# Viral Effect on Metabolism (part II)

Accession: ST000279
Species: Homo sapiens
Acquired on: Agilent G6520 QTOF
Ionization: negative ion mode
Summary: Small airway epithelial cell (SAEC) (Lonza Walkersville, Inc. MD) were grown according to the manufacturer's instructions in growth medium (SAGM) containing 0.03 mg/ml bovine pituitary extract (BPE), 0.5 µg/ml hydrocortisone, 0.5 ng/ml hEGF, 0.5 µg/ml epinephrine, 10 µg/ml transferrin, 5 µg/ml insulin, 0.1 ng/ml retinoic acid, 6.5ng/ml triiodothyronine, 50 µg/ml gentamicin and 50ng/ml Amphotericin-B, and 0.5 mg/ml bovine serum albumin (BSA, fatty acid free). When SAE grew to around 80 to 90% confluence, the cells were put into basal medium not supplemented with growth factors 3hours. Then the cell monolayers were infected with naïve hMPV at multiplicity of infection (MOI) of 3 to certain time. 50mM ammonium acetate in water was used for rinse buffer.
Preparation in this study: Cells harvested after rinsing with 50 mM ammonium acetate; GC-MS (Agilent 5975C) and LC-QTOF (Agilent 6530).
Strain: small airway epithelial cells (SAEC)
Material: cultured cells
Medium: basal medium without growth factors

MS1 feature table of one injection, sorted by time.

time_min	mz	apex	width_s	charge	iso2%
2.36	112.985	1.6e3	26	-	-
2.36	297.151	1.5e3	15	-	-
2.36	727.992	1.5e3	14	-	-
2.36	866.007	1.4e3	9	-	-
2.36	282.256	1.3e3	6	-	-
2.36	267.233	1.3e3	10	-	-
2.36	1010.028	1.2e3	11	-	-
2.36	1015.988	1.1e3	13	1	-
2.36	840.005	1.1e3	5	-	-
2.36	693.972	1.1e3	10	-	-
2.36	1032.983	1.1e3	8	-	-
2.38	671.467	3.4e3	4	-	-
2.38	618.482	3.3e3	5	1	-
2.38	758.567	2.7e3	4	-	-
2.38	802.580	2.4e3	6	-	-
2.38	697.486	2.4e3	5	-	-
2.38	756.552	2.3e3	7	-	-
2.38	337.234	2.3e3	47	-	-
2.38	730.538	2.2e3	4	1	-
2.38	830.598	2.2e3	9	1	105
2.38	797.546	1.8e3	5	-	-
2.38	826.529	1.8e3	10	1	-
2.38	854.561	1.6e3	4	1	-
2.38	279.232	1.5e3	23	-	-
2.38	852.548	1.3e3	7	-	-
2.38	770.558	1.3e3	7	1	-
2.38	643.465	1.2e3	9	-	-
2.38	228.204	1.2e3	16	-	-
2.38	798.539	1.2e3	9	-	-
2.38	691.974	1.2e3	63	-	-
2.38	254.221	1.1e3	29	-	-
2.39	725.523	3.4e3	3	-	-
2.39	788.542	3.3e3	6	-	-
2.39	736.529	3.2e3	7	-	-
2.39	753.552	3.0e3	5	-	-
2.39	734.541	2.8e3	6	-	-
2.39	842.586	2.4e3	6	-	-
2.39	749.534	2.0e3	10	-	-
2.39	814.560	1.9e3	6	1	-
2.39	774.548	1.8e3	7	-	-
2.39	642.484	1.6e3	5	-	-
2.39	614.451	1.6e3	8	-	-
2.39	129.091	1.5e3	28	-	-
2.39	211.134	1.3e3	11	-	-
2.41	759.565	3.5e3	6	1	-
2.41	582.357	3.0e3	5	-	-
2.41	556.325	2.3e3	4	-	-
2.41	542.345	2.1e3	4	-	-
2.41	461.298	1.4e3	6	-	-
2.41	447.271	1.3e3	44	-	-
2.41	584.356	1.2e3	4	-	-
2.41	239.123	1.2e3	12	-	-
2.43	581.365	1.6e3	8	-	-
2.44	894.943	3.1e3	13	-	-
2.44	433.293	2.2e3	12	-	-
2.44	753.559	1.5e3	7	-	-
2.44	739.522	1.3e3	4	-	-
2.46	1066.643	3.6e3	8	1	84
2.46	296.082	3.1e3	8	-	-
2.46	1064.627	2.4e3	8	1	-
2.46	403.138	1.5e3	5	-	-
2.46	746.521	1.4e3	10	-	-
2.46	1092.656	1.3e3	8	1	-
2.46	720.497	1.2e3	9	1	-
2.46	1094.670	1.2e3	10	-	-
2.46	1090.645	1.1e3	7	1	-
2.48	696.496	3.5e3	8	1	-
2.48	1082.640	1.9e3	9	1	-
2.48	1038.613	1.4e3	9	1	-
2.48	580.963	1.4e3	28	1	-
2.49	712.491	3.3e3	8	1	-
2.49	694.955	2.9e3	21	-	-
2.49	365.263	1.7e3	40	-	-
2.49	670.481	1.7e3	8	1	-
2.49	383.065	1.4e3	14	-	-
2.49	630.960	1.1e3	22	-	-
2.51	1030.605	3.4e3	8	1	27
2.51	544.965	2.4e3	31	-	-
2.51	1069.662	1.5e3	9	1	-
2.51	1054.608	1.3e3	8	1	-
2.53	644.959	3.3e3	10	1	-
2.53	265.154	3.1e3	8	-	-
2.53	1028.594	2.3e3	7	-	-
2.53	194.938	1.1e3	25	-	-
2.54	660.459	2.4e3	7	1	-
2.54	644.465	1.6e3	7	1	-
2.56	732.519	1.1e3	10	1	-
2.58	415.040	1.7e3	134	-	-
2.61	247.052	3.5e3	16	-	-
2.61	494.968	2.6e3	32	-	-
2.61	304.060	2.2e3	15	-	-
2.63	421.048	1.4e3	27	-	-
2.63	417.033	1.2e3	21	-	-
2.63	437.031	1.1e3	27	-	-
2.63	680.957	1.1e3	17	-	-
2.64	353.049	2.5e3	6	-	-
2.64	288.072	1.5e3	20	-	-
2.66	461.048	1.6e3	17	-	-
2.66	135.971	1.4e3	86	-	-
2.66	194.987	1.1e3	24	-	-
2.68	176.984	1.5e3	59	-	-
2.68	181.067	1.3e3	20	-	-
2.68	287.100	1.1e3	23	-	-
2.69	111.020	3.3e3	16	-	-
2.69	454.137	1.9e3	31	-	-
2.69	453.121	1.1e3	7	-	-
2.71	225.080	3.0e3	141	-	-
2.73	506.288	3.3e3	9	1	-
2.73	489.276	2.6e3	12	1	-
2.73	530.965	1.6e3	26	-	-
2.73	765.173	1.5e3	17	-	-
2.74	594.962	2.8e3	26	-	-
2.74	823.546	2.2e3	7	1	-
2.74	821.533	1.6e3	7	1	-
2.74	848.406	1.6e3	8	1	-
2.74	825.560	1.4e3	8	1	-
2.74	819.528	1.4e3	4	-	-
2.74	344.982	1.3e3	18	-	-
2.74	366.106	1.3e3	13	-	-
2.76	380.975	2.6e3	50	-	-
2.76	267.091	1.6e3	37	-	-
2.76	1139.648	1.3e3	8	1	73
2.76	406.107	1.2e3	38	-	-
2.78	793.502	2.0e3	6	1	-
2.78	1113.634	2.0e3	8	1	-
2.78	293.175	1.2e3	13	-	-
2.78	413.128	1.2e3	13	-	-
2.79	767.486	1.9e3	9	1	-
2.79	759.516	1.3e3	11	-	-
2.79	1111.617	1.1e3	7	-	-
2.81	480.970	1.8e3	32	-	-
2.81	499.139	1.6e3	17	1	-
2.83	399.105	3.2e3	7	-	-
2.83	1087.617	2.9e3	15	1	-
2.83	409.262	1.8e3	4	-	-
2.83	741.469	1.4e3	6	-	-
2.83	985.003	1.2e3	16	-	-
2.83	363.253	1.1e3	9	-	-
2.84	453.287	1.3e3	10	-	-
2.84	181.068	1.2e3	8	-	-
2.84	745.167	1.1e3	60	-	-
2.86	281.029	1.6e3	23	-	-
2.86	253.022	1.4e3	12	-	-
2.86	872.436	1.4e3	7	-	-
2.86	347.010	1.3e3	55	-	-
2.86	419.240	1.1e3	45	-	-
2.86	815.400	1.1e3	8	-	-
2.88	806.428	3.3e3	12	-	-
2.88	395.246	3.2e3	8	-	-
2.88	530.321	2.9e3	11	1	-
2.88	473.282	2.8e3	7	-	-
2.88	365.249	2.2e3	4	-	-
2.88	439.273	2.2e3	9	1	-
2.88	211.065	2.0e3	26	-	-
2.88	483.299	1.9e3	7	-	-
2.88	445.085	1.2e3	51	-	-
2.89	430.973	2.3e3	39	-	-
2.89	335.223	1.9e3	9	-	-
2.89	506.319	1.7e3	7	-	-
2.89	691.450	1.6e3	18	-	-
2.89	693.334	1.2e3	7	-	-
2.89	527.318	1.2e3	10	-	-
2.91	321.210	3.3e3	9	-	-
2.91	444.972	2.3e3	38	-	-
2.91	557.334	2.1e3	9	1	-
2.91	585.178	2.0e3	33	-	-
2.91	1117.662	1.8e3	18	1	-
2.91	366.108	1.7e3	7	-	-
2.91	125.011	1.3e3	16	-	-
2.91	291.101	1.3e3	46	-	-
2.91	165.021	1.2e3	23	-	-
2.93	513.308	3.5e3	9	1	-
2.93	804.414	3.2e3	11	1	-
2.93	723.346	2.8e3	9	1	-
2.93	504.306	1.8e3	10	-	-
2.93	767.371	1.8e3	8	-	-
2.93	663.327	1.1e3	7	-	-
2.93	528.309	1.1e3	10	-	-
2.94	679.322	3.5e3	8	1	23
2.94	844.408	2.7e3	10	1	-
2.94	846.419	1.3e3	11	-	-
2.94	289.078	1.1e3	9	-	-
2.96	500.276	3.1e3	12	1	-
2.96	649.309	1.6e3	9	-	-
2.96	749.169	1.3e3	69	-	-
2.98	394.974	2.6e3	42	-	-
2.98	367.214	1.7e3	12	-	-
2.98	368.976	1.5e3	7	-	-
2.98	411.239	1.3e3	7	-	-
2.99	483.132	2.7e3	62	-	-
2.99	842.392	1.7e3	14	1	-
2.99	1047.323	1.6e3	42	-	-
3.01	485.277	2.8e3	7	1	-
3.01	439.082	2.7e3	51	-	-
3.01	739.343	2.3e3	10	1	-
3.01	543.154	1.8e3	70	-	-
3.01	529.299	1.8e3	10	-	-
3.01	1061.603	1.4e3	17	1	-
3.01	783.372	1.1e3	6	-	-
3.03	330.980	3.0e3	68	-	-
